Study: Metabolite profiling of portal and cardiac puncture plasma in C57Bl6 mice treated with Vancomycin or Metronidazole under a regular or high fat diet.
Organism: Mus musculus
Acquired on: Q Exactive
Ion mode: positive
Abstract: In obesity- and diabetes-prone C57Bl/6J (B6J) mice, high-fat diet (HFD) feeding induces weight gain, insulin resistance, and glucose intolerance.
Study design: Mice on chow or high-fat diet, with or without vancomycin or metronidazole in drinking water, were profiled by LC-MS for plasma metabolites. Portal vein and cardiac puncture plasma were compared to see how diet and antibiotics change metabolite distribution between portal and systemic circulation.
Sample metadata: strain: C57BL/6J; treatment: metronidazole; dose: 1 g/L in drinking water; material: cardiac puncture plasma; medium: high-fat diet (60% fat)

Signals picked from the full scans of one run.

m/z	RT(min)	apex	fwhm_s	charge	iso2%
114.065	5.28	2.5e5	23	-	-
257.111	5.30	2.8e5	6	1	-
80.020	5.31	9.5e5	3	-	-
74.096	5.31	1.9e6	1	-	-
158.026	5.31	1.1e6	75	-	-
83.060	5.31	8.7e5	7	1	-
81.025	5.32	2.5e5	2	-	-
704.490	5.32	1.7e5	6	1	-
550.625	5.33	2.0e6	4	1	8
595.417	5.33	2.7e5	8	1	-
675.971	5.33	1.9e5	7	-	-
233.061	5.34	7.9e5	6	1	-
522.594	5.35	4.4e5	3	1	8
130.158	5.36	1.1e6	1	-	-
80.020	5.36	7.5e5	6	-	-
74.096	5.36	2.1e6	3	-	-
173.077	5.36	2.7e5	18	-	-
646.450	5.36	2.6e5	8	-	-
296.043	5.36	2.4e5	19	-	-
566.396	5.36	1.9e5	6	2	-
675.470	5.37	2.3e5	8	1	-
130.158	5.37	1.1e6	2	-	-
196.153	5.37	2.7e5	22	-	-
114.091	5.37	2.1e5	68	-	-
540.423	5.37	1.7e5	4	1	-
211.043	5.38	2.8e5	10	-	-
190.049	5.39	5.0e5	3	1	-
460.308	5.40	1.8e5	6	-	-
527.400	5.40	3.0e5	4	2	-
244.060	5.40	2.2e5	6	-	-
130.158	5.42	1.1e6	5	-	-
220.062	5.42	2.8e5	7	-	-
100.075	5.42	2.1e5	71	-	-
120.011	5.43	1.9e5	4	-	-
173.127	5.43	8.6e5	4	1	-
219.009	5.43	2.7e5	5	-	-
203.034	5.44	3.4e5	4	1	-
183.112	5.45	6.4e5	5	1	-
215.092	5.46	1.8e6	77	-	-
617.429	5.46	2.0e5	8	-	-
465.166	5.46	3.2e5	4	1	-
205.067	5.47	1.7e6	10	1	-
181.052	5.47	8.2e5	5	1	-
155.053	5.47	7.4e5	3	-	-
248.062	5.47	4.9e5	3	1	-
198.184	5.47	4.6e5	73	-	-
260.051	5.47	2.5e5	5	-	-
708.141	5.47	1.1e6	4	1	15
222.096	5.47	1.1e6	13	-	-
312.128	5.47	2.8e5	4	1	-
226.109	5.47	2.6e5	5	-	-
138.054	5.47	1.8e5	13	-	-
112.050	5.48	2.2e5	5	-	-
697.483	5.48	1.7e5	7	-	-
798.534	5.49	1.7e5	3	1	-
226.081	5.49	1.2e6	4	-	-
780.581	5.49	8.1e5	9	1	-
140.106	5.49	2.4e5	12	-	-
774.536	5.50	1.3e6	3	1	-
86.282	5.50	2.0e5	3	-	-
204.085	5.50	1.3e6	14	1	-
762.535	5.51	2.3e5	3	1	-
772.520	5.51	1.7e5	3	1	-
668.463	5.52	1.7e5	8	1	-
83.167	5.53	2.3e5	2	-	-
549.413	5.54	2.7e5	3	1	-
790.530	5.54	1.4e6	3	1	-
724.521	5.55	2.4e6	3	1	-
792.546	5.55	2.0e6	3	1	18
344.225	5.55	2.0e6	6	1	-
549.914	5.55	1.8e5	4	-	-
360.336	5.56	1.2e6	4	1	29
130.158	5.56	8.7e5	6	-	-
783.601	5.56	4.8e5	4	1	-
387.355	5.56	2.5e5	3	-	-
327.199	5.56	2.4e5	6	1	-
214.080	5.56	1.8e5	17	-	-
80.024	5.57	1.1e6	6	-	-
136.061	5.57	7.2e5	4	1	-
385.085	5.57	2.0e6	4	1	10
388.391	5.57	5.0e5	3	1	-
85.393	5.57	2.2e5	3	-	-
782.598	5.58	9.7e5	5	-	-
754.567	5.58	2.1e6	3	1	14
267.153	5.58	8.6e5	6	1	-
186.075	5.58	4.4e5	12	-	-
132.076	5.58	2.8e5	1	-	-
428.246	5.58	2.5e5	9	-	-
84.945	5.58	2.2e5	3	-	-
342.137	5.58	1.6e5	1	-	-
762.498	5.59	2.0e5	4	1	-
750.535	5.59	2.1e6	4	1	-
394.321	5.59	1.6e5	4	-	-
728.552	5.60	7.0e5	3	1	-
771.560	5.61	1.9e5	6	-	-
726.536	5.62	5.5e5	3	1	-
332.306	5.62	2.9e5	6	-	-
342.370	5.62	2.4e5	3	1	-
535.397	5.62	1.8e5	3	2	-
474.202	5.62	1.7e5	3	1	-
130.158	5.62	9.0e5	2	-	-
702.537	5.62	3.5e5	3	-	-
81.016	5.63	2.4e6	4	-	-
700.521	5.63	6.3e5	3	1	-
74.096	5.63	1.9e6	6	-	-
276.068	5.63	6.9e5	4	1	6
745.491	5.63	2.9e5	3	1	16
307.163	5.63	1.8e5	3	1	-
758.598	5.64	5.3e5	3	1	-
82.726	5.64	2.5e5	3	-	-
82.724	5.64	1.7e5	3	-	-
185.127	5.65	8.5e5	4	1	-
366.289	5.65	6.1e5	4	1	32
173.091	5.65	5.8e5	4	-	-
393.308	5.65	1.6e5	4	-	-
731.571	5.66	6.7e5	3	-	-
83.060	5.66	6.4e5	3	1	-
760.612	5.66	2.0e5	4	-	-
730.568	5.67	1.5e6	3	-	-
581.329	5.67	1.6e5	4	-	-
732.583	5.67	7.7e5	3	1	13
226.142	5.67	2.3e5	6	1	-
738.500	5.67	1.8e5	7	1	-
130.158	5.68	1.0e6	1	-	-
80.024	5.68	1.0e6	6	-	-
571.425	5.68	3.2e5	3	2	-
714.500	5.68	1.8e5	3	1	-
79.019	5.68	3.4e5	5	-	-
214.079	5.68	1.9e5	28	-	-
677.241	5.69	2.7e5	6	1	-
81.017	5.69	2.3e6	9	-	-
270.313	5.69	6.2e5	4	1	-
704.552	5.69	2.9e5	3	1	16
348.323	5.70	2.2e5	6	-	-
619.442	5.70	1.7e5	3	1	-
254.158	5.71	3.1e5	11	-	-
231.082	5.71	1.7e5	12	1	-
342.137	5.71	1.7e5	2	-	-
340.355	5.72	1.6e6	5	1	-
374.339	5.73	4.3e5	4	1	-
262.178	5.74	3.6e5	7	1	-
468.438	5.74	5.3e5	3	1	-
361.271	5.74	3.1e5	3	1	-
130.158	5.75	1.5e6	3	-	-
335.092	5.75	2.3e5	6	1	-
157.060	5.75	4.5e5	4	-	-
242.282	5.76	2.8e5	5	-	-
256.298	5.77	2.6e5	4	1	-
314.339	5.78	1.9e5	4	-	-
300.287	5.79	2.5e5	3	1	-
440.407	5.79	9.9e5	3	1	5
83.060	5.79	5.5e5	3	-	-
517.194	5.79	2.5e5	5	-	-
346.308	5.80	1.7e6	4	1	3
80.024	5.80	8.8e5	3	-	-
112.050	5.80	4.5e5	4	-	-
258.107	5.80	3.6e5	5	-	-
173.091	5.80	8.9e5	2	1	-
155.081	5.80	2.4e5	4	-	-
615.175	5.80	2.0e5	3	1	-
312.324	5.81	3.6e5	7	-	-
286.308	5.81	3.2e5	3	1	-
228.267	5.82	1.9e6	4	1	-
81.017	5.82	1.9e6	1	-	-
516.191	5.82	9.2e5	5	-	-
122.096	5.82	3.5e5	65	1	-
593.438	5.82	3.3e5	3	2	-
214.252	5.82	2.3e5	5	-	-
270.313	5.82	2.0e5	3	-	-
342.370	5.82	9.6e5	5	1	3
74.096	5.83	2.5e6	1	-	-
340.391	5.83	8.5e5	3	1	-
388.251	5.84	1.6e6	5	1	3
166.071	5.84	1.5e6	2	-	-
259.200	5.84	2.2e5	6	-	-
81.016	5.84	1.8e6	7	-	-
139.049	5.84	1.0e6	2	-	-
372.240	5.84	3.4e5	3	1	-
358.225	5.84	3.0e5	3	1	-
376.354	5.85	1.6e5	8	1	-
603.289	5.86	1.7e5	3	1	-
166.071	5.86	1.8e6	2	1	-
139.049	5.86	1.4e6	3	1	-
80.024	5.86	7.7e5	2	-	-
83.060	5.86	5.5e5	5	-	-
188.053	5.86	2.4e5	3	-	-
379.235	5.86	2.1e5	3	1	-
272.256	5.87	6.8e5	3	1	-
258.277	5.87	7.7e5	3	1	-
211.042	5.88	1.8e5	6	-	-
337.209	5.88	1.7e5	4	1	-
312.360	5.88	1.0e6	3	1	-
242.282	5.88	3.2e5	3	1	-
182.984	5.88	2.2e5	17	-	-
579.422	5.89	1.7e5	3	1	-
203.051	5.89	4.1e5	6	-	-
200.236	5.90	1.5e6	3	1	-
244.077	5.90	7.6e5	5	1	-
186.221	5.90	6.2e5	4	-	-
472.272	5.90	5.0e5	7	1	-
300.287	5.90	3.3e5	3	1	-
277.087	5.90	2.1e5	4	-	-
328.318	5.90	2.0e5	4	1	-
80.024	5.90	6.9e5	4	-	-
83.060	5.90	4.7e5	2	-	-
318.276	5.90	3.9e5	5	1	-
302.303	5.90	1.9e5	4	-	-
314.339	5.90	1.9e5	6	-	-
169.075	5.91	5.3e5	3	1	-
430.386	5.91	4.5e5	3	1	-
245.184	5.92	8.8e5	7	1	-
348.323	5.92	6.4e5	5	1	-
226.142	5.92	3.1e5	6	-	-
246.093	5.92	2.6e5	5	-	-
570.115	5.94	1.3e6	3	1	11
323.194	5.94	3.5e5	3	1	-
284.329	5.94	1.5e6	3	1	2
216.031	5.95	9.3e5	5	-	-
230.246	5.95	1.6e6	3	1	-
80.024	5.95	6.8e5	4	-	-
224.111	5.95	1.7e5	5	-	-
231.169	5.96	1.9e6	5	1	-
83.060	5.96	5.2e5	16	-	-
331.036	5.96	5.1e5	4	-	-
615.450	5.96	2.6e5	4	2	-
185.102	5.96	1.7e5	3	-	-
402.355	5.96	3.7e5	3	1	-
459.199	5.97	2.5e5	3	-	-
146.979	5.97	1.3e6	17	-	-
278.246	5.97	3.6e5	3	1	-
129.065	5.98	3.6e5	2	-	-
474.253	5.98	2.0e5	2	1	-
144.981	5.99	2.0e6	23	-	-
81.016	5.99	1.4e6	2	-	-
172.205	5.99	2.6e5	3	1	-
314.303	5.99	2.3e5	3	1	-
487.175	5.99	1.4e6	3	1	5
339.204	5.99	5.1e5	3	1	-
150.054	5.99	2.1e5	4	1	-
87.055	6.00	3.5e5	24	-	-
509.157	6.00	3.5e5	3	1	-
218.047	6.01	1.2e6	4	1	5
80.024	6.01	6.1e5	7	-	-
129.065	6.01	5.9e5	3	1	-
218.156	6.01	4.7e5	5	1	-
124.086	6.01	4.2e5	18	-	-
130.060	6.01	3.7e5	29	-	-
320.292	6.02	2.2e5	4	1	-
282.046	6.02	1.8e5	3	-	-
245.094	6.03	3.6e5	5	-	-
601.435	6.03	1.7e5	3	2	-
130.060	6.03	4.8e5	2	-	-
188.151	6.03	1.6e5	3	-	-
182.189	6.04	3.2e5	4	1	-
469.807	6.04	2.3e5	3	-	-
353.219	6.04	1.8e6	3	1	-
186.220	6.04	4.8e5	4	1	-
195.148	6.04	2.5e5	4	-	-
463.813	6.04	1.9e5	3	-	-
465.811	6.05	6.2e5	3	1	101
773.154	6.05	4.4e5	3	1	23
434.154	6.05	2.8e5	3	1	-
202.215	6.05	6.1e5	3	1	-
139.020	6.05	2.0e5	3	-	-
139.122	6.06	1.6e5	23	-	-
409.063	6.06	1.0e6	3	1	9
425.037	6.06	4.2e5	4	-	-
163.132	6.07	6.6e5	72	-	-
306.240	6.07	2.4e5	3	-	-
302.212	6.07	2.2e6	3	1	4
637.463	6.07	3.1e5	3	2	-
135.101	6.08	2.4e5	66	-	-
563.724	6.08	1.6e5	2	-	-
319.220	6.08	1.8e5	5	1	-
285.186	6.08	1.7e5	2	-	-
420.175	6.08	3.5e5	3	1	-
157.169	6.08	1.7e5	3	-	-
295.285	6.09	1.4e6	1	-	-
297.282	6.09	4.4e5	1	-	-
162.075	6.09	3.7e5	2	-	-
180.086	6.09	2.4e5	2	-	-
198.096	6.09	1.9e5	3	-	-
228.267	6.09	1.2e6	3	1	-
202.052	6.10	4.7e5	4	-	-
199.062	6.10	2.1e5	6	-	-
250.078	6.10	1.3e6	6	1	-
183.091	6.10	1.7e5	3	-	-
173.106	6.11	4.9e5	1	-	-
300.197	6.12	2.0e6	3	1	1
432.277	6.12	1.3e6	5	1	-
430.226	6.12	8.1e5	3	1	-
228.096	6.12	1.5e6	4	1	-
101.070	6.12	4.5e5	16	-	-
628.323	6.12	2.9e5	4	1	-
300.287	6.13	3.9e5	5	1	-
274.089	6.13	2.7e5	4	1	-
173.106	6.13	1.1e6	1	-	-
124.086	6.14	4.8e5	10	-	-
477.167	6.14	3.4e5	3	-	-
245.088	6.14	5.2e5	4	-	-
206.080	6.14	3.7e5	4	-	-
136.075	6.14	3.1e5	4	1	-
521.254	6.14	1.6e5	4	1	-
102.127	6.16	6.6e5	27	-	-
173.077	6.16	3.3e5	6	-	-
289.038	6.16	3.0e5	3	-	-
292.225	6.16	2.3e5	3	1	-
516.298	6.16	8.9e5	6	1	-
231.115	6.16	6.7e5	60	-	-
276.197	6.16	1.7e5	3	-	-
146.979	6.17	1.2e6	5	-	-
124.075	6.17	4.3e5	4	1	-
264.078	6.17	3.5e5	2	-	-
104.061	6.17	3.5e5	1	-	-
221.044	6.17	1.8e5	3	-	-
86.059	6.18	6.3e5	4	1	-
116.106	6.18	1.7e5	7	-	-
365.102	6.19	1.8e6	3	1	-
127.072	6.19	1.7e5	2	-	-
232.062	6.19	1.5e6	3	-	-
327.204	6.19	2.3e5	1	-	-
103.052	6.20	1.6e6	1	-	-
189.122	6.20	9.0e5	2	-	-
274.181	6.20	8.2e5	3	-	-
78.045	6.20	4.4e5	2	-	-
79.022	6.20	3.1e5	3	-	-
79.023	6.20	2.3e5	4	-	-
343.121	6.20	1.0e6	2	-	-
204.003	6.20	9.8e5	2	-	-
77.037	6.20	8.9e5	1	-	-
248.073	6.20	6.4e5	2	-	-
474.203	6.20	6.3e5	2	-	-
247.079	6.20	4.1e5	1	-	-
204.072	6.21	1.5e6	1	-	-
369.381	6.21	1.4e6	2	-	-
253.116	6.21	1.3e6	2	-	-
354.135	6.21	6.5e5	2	-	-
204.355	6.21	4.5e5	1	-	-
118.064	6.22	1.5e6	4	-	-
91.053	6.22	1.2e6	4	-	-
144.080	6.22	1.1e6	3	-	-
160.086	6.22	1.1e6	2	-	-
188.021	6.23	7.5e5	2	-	-
77.037	6.23	1.5e6	3	-	-
123.060	6.23	1.2e6	3	-	-
160.144	6.23	5.6e5	4	-	-
160.084	6.24	1.6e6	3	-	-
78.045	6.24	1.4e6	3	-	-
408.430	6.24	9.1e5	3	-	-
640.348	6.24	1.8e6	2	-	-
120.056	6.24	7.6e5	3	-	-
533.463	6.24	6.8e5	2	-	-
160.025	6.24	6.4e5	2	-	-
332.060	6.25	1.9e6	2	-	-
107.048	6.25	6.5e5	2	-	-
706.097	6.25	1.0e6	3	-	-
105.064	6.26	1.8e6	2	-	-
230.083	6.27	2.2e6	3	-	-
204.075	6.27	1.4e6	1	-	-
640.348	6.28	3.8e5	1	-	-
127.021	6.29	2.2e6	4	-	-
466.326	6.29	5.2e5	2	-	-
398.030	6.29	1.8e6	5	-	-
523.045	6.29	1.3e6	3	-	-
127.018	6.29	1.1e6	3	-	-
130.158	6.29	1.1e6	8	-	-
273.016	6.29	6.7e5	3	-	-
751.087	6.29	6.0e5	2	-	-
344.225	6.29	1.7e5	6	-	-
248.166	6.30	5.0e5	2	-	-
385.489	6.30	1.7e5	1	-	-
143.048	6.30	1.0e6	2	-	-
195.122	6.30	1.0e6	18	-	-
158.026	6.30	1.0e6	22	-	-
333.124	6.30	4.7e5	3	-	-
252.033	6.30	4.5e5	2	-	-
272.256	6.30	4.4e5	2	-	-
271.272	6.30	3.6e5	2	-	-
96.371	6.30	3.0e5	1	-	-
321.088	6.30	2.9e5	1	-	-
260.101	6.30	2.8e5	2	-	-
309.178	6.30	4.2e5	2	-	-
278.209	6.30	3.3e5	1	-	-
149.006	6.30	2.2e5	1	-	-
391.281	6.31	3.8e5	19	-	-
300.199	6.31	3.3e5	16	-	-
198.184	6.32	5.6e5	18	-	-
319.108	6.32	5.0e5	4	-	-
149.999	6.32	4.6e5	3	-	-
129.020	6.32	2.8e5	3	-	-
283.173	6.32	1.9e5	3	-	-
254.127	6.32	1.8e5	1	-	-
112.050	6.32	1.8e5	3	-	-
286.272	6.32	5.7e5	3	-	-
239.147	6.32	4.5e5	18	-	-
464.310	6.32	1.9e5	2	-	-
151.096	6.33	6.1e5	17	-	-
278.123	6.33	4.2e5	2	-	-
100.075	6.33	2.4e5	17	-	-
341.081	6.33	2.4e5	2	-	-
